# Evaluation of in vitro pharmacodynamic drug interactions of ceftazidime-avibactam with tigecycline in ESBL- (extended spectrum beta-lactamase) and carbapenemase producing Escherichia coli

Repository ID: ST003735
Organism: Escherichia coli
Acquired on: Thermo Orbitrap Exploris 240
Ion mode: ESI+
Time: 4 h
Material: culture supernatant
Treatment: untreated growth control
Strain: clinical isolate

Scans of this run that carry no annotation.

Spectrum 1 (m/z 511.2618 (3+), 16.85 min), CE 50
[153.2347,25]; [228.3891,35]; [228.4087,100]; [228.4656,32]; [495.4314,27]; [1484.2227,32]

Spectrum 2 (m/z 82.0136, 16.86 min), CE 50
[43.7036,100]; [49.8927,78]; [55.5983,94]; [58.0559,79]; [63.8187,85]

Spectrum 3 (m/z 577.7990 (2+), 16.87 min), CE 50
[127.0867,27]; [129.1025,21]; [142.4321,13]; [228.4179,100]; [436.3600,14]; [791.5172,15]

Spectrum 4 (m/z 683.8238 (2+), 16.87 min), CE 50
[143.1190,36]; [171.0749,31]; [228.4247,100]; [485.7477,63]; [732.2254,23]; [1173.0405,26]

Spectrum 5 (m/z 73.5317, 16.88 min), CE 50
[46.0327,14]; [47.3140,13]; [56.0494,100]; [56.0577,50]; [57.0335,44]; [67.0427,13]; [69.4120,15]; [70.4745,15]

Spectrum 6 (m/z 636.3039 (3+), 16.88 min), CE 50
[169.9799,13]; [228.3998,70]; [228.4324,100]; [675.3293,18]; [750.6451,15]

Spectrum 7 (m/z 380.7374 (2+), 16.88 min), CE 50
[83.4015,25]; [83.4076,23]; [84.0805,100]; [125.6222,21]; [126.9386,18]; [130.4056,19]; [217.1935,19]; [228.4173,80]; [275.8718,22]; [398.0715,22]; [484.2250,22]; [761.9014,20]

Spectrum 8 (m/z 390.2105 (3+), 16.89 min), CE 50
[210.4411,32]; [223.0539,26]; [228.4100,100]; [228.4360,31]; [243.9944,38]; [719.8547,30]; [967.2454,33]

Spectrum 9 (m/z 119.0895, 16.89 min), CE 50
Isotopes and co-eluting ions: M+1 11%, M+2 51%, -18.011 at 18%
[40.5120,34]; [53.2713,31]; [72.0809,53]; [73.0840,100]

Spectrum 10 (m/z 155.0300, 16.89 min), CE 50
[74.9978,42]; [84.0809,97]; [86.0965,100]

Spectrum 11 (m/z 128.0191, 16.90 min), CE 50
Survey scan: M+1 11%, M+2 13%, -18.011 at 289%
[45.0403,8]; [55.0543,33]; [82.0649,100]; [100.0759,19]

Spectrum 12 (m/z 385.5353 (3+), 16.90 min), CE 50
[129.1031,37]; [228.4167,100]; [242.2024,40]; [515.4591,49]; [551.0285,37]; [615.4225,37]

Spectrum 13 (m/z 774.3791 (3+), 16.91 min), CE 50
[228.4145,100]; [253.0124,25]; [346.8603,30]; [726.6515,27]; [752.7166,40]; [753.0613,34]; [753.3682,29]; [806.2341,28]; [1445.3016,32]; [1858.3142,38]

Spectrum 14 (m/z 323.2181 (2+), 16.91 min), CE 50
[70.5794,15]; [75.6202,15]; [81.1172,14]; [84.0807,100]; [86.0962,18]; [106.9358,14]; [129.1026,25]; [216.8676,14]; [228.4219,38]; [246.4116,19]; [465.0040,15]

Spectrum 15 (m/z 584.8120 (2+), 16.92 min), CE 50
[129.1019,21]; [228.4113,100]; [241.9408,16]; [368.9957,18]; [584.8163,46]; [810.8030,20]; [905.8383,16]

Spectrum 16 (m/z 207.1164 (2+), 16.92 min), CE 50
[52.9646,15]; [55.3778,17]; [56.0495,20]; [60.7534,14]; [70.0650,43]; [70.4335,17]; [74.0600,39]; [84.0808,15]; [108.2064,16]; [110.0712,100]; [127.0478,19]; [156.0770,24]; [224.0320,17]; [228.4257,22]

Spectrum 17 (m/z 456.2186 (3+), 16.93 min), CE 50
[143.1181,22]; [150.5262,21]; [228.4041,100]; [228.4352,59]; [284.1223,18]; [309.6818,21]; [338.5890,20]; [540.7691,22]; [604.8306,25]

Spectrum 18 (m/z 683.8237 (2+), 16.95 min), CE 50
[143.0824,20]; [143.1185,26]; [171.0761,18]; [228.4249,100]; [275.7891,16]; [332.5244,17]; [485.7472,45]; [573.2875,31]; [629.3541,20]; [1176.0648,18]

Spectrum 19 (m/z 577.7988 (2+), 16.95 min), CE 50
[127.0866,24]; [228.4255,100]; [260.8879,19]

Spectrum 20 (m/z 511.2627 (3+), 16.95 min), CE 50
[186.0200,27]; [228.4087,100]; [292.5951,25]

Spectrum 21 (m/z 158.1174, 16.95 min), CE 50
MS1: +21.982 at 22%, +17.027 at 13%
[56.0492,38]; [58.0007,34]; [105.9058,36]; [112.1119,100]; [158.1190,65]

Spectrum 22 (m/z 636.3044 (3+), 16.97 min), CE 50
[195.6211,15]; [228.4091,100]; [228.4409,31]; [497.6307,16]; [516.9252,16]; [555.8536,18]; [741.4272,16]; [767.8835,26]; [897.6385,18]; [1176.6488,17]

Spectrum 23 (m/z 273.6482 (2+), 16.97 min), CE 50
[58.4539,10]; [59.0825,12]; [64.0287,14]; [65.6164,11]; [70.0652,39]; [70.4553,13]; [110.0714,22]; [125.1589,15]; [173.5190,12]; [202.0942,14]; [228.4059,100]; [228.4380,40]; [319.7169,12]

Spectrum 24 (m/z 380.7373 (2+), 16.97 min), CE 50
[84.0807,100]; [145.6203,22]; [146.0583,24]; [148.4601,23]; [155.2484,24]; [192.2623,24]; [209.9719,24]; [218.1729,23]; [228.4235,67]; [390.9690,22]; [464.0283,28]

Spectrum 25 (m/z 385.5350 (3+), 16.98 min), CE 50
[228.4177,100]; [400.1184,10]; [421.8112,10]; [846.0441,10]

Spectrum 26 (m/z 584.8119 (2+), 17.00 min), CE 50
[129.1014,42]; [133.4237,43]; [187.1090,70]; [228.4009,80]; [228.4289,100]; [247.5602,45]; [254.8383,40]; [266.7907,44]; [584.8109,91]; [622.6513,43]

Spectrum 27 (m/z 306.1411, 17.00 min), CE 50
[80.0350,5]; [133.0379,8]; [151.0849,7]; [152.0663,33]; [162.0499,7]; [169.0952,22]; [178.0589,100]; [180.0612,18]; [235.1403,10]; [251.1353,6]; [262.1519,16]; [280.1635,25]

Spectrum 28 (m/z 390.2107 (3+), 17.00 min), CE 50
[228.3960,41]; [228.4265,100]

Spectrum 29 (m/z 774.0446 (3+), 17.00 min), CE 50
[212.9612,10]; [219.0257,11]; [228.4245,100]; [276.3368,11]; [517.6152,11]; [753.0405,28]; [2074.3647,15]

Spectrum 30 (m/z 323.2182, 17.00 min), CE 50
[84.0806,100]; [89.9827,14]; [136.8922,12]; [139.1538,13]

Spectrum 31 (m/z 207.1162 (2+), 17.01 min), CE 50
[55.5454,14]; [56.0492,15]; [57.4870,13]; [70.0647,15]; [74.0601,16]; [81.2945,16]; [110.0711,59]; [156.0765,13]; [170.5423,11]; [191.0176,12]; [228.2877,13]; [228.4024,100]; [228.4354,71]

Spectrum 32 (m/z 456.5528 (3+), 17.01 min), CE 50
[228.4102,100]; [634.5261,6]; [660.1252,6]

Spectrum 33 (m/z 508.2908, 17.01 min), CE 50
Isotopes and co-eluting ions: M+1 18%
[58.0650,61]; [70.0652,14]; [168.0693,63]; [225.1267,100]

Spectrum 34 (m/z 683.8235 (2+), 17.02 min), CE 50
[143.0813,18]; [143.1172,23]; [150.4615,17]; [181.8640,17]; [200.6715,20]; [214.0466,15]; [219.8728,15]; [228.4172,100]; [320.4126,15]; [485.7485,32]; [517.7457,27]; [573.2949,26]

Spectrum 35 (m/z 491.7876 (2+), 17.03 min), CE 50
[110.0713,19]; [119.1086,15]; [121.1997,12]; [131.9706,12]; [197.0305,15]; [197.1280,13]; [228.4178,100]; [232.8123,12]; [342.3804,13]; [369.2221,16]; [839.8368,13]

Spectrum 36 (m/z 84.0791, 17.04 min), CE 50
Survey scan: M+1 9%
[56.0493,25]; [59.9570,3]; [67.0542,3]; [68.8875,2]; [84.0806,100]

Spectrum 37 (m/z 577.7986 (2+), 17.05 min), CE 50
[160.7671,9]; [228.4172,100]; [283.6349,8]; [298.2336,8]

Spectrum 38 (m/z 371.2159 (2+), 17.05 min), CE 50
[84.0808,51]; [90.3165,10]; [110.0715,27]; [136.8770,11]; [228.4176,100]; [256.5759,10]

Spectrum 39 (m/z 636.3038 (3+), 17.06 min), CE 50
[152.5560,22]; [227.1528,25]; [228.4249,100]; [462.6210,22]; [571.2250,25]; [786.3848,27]; [1453.8256,28]

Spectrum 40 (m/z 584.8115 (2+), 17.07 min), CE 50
[129.1029,13]; [228.4120,100]; [550.4525,15]; [584.8144,40]; [831.4340,17]
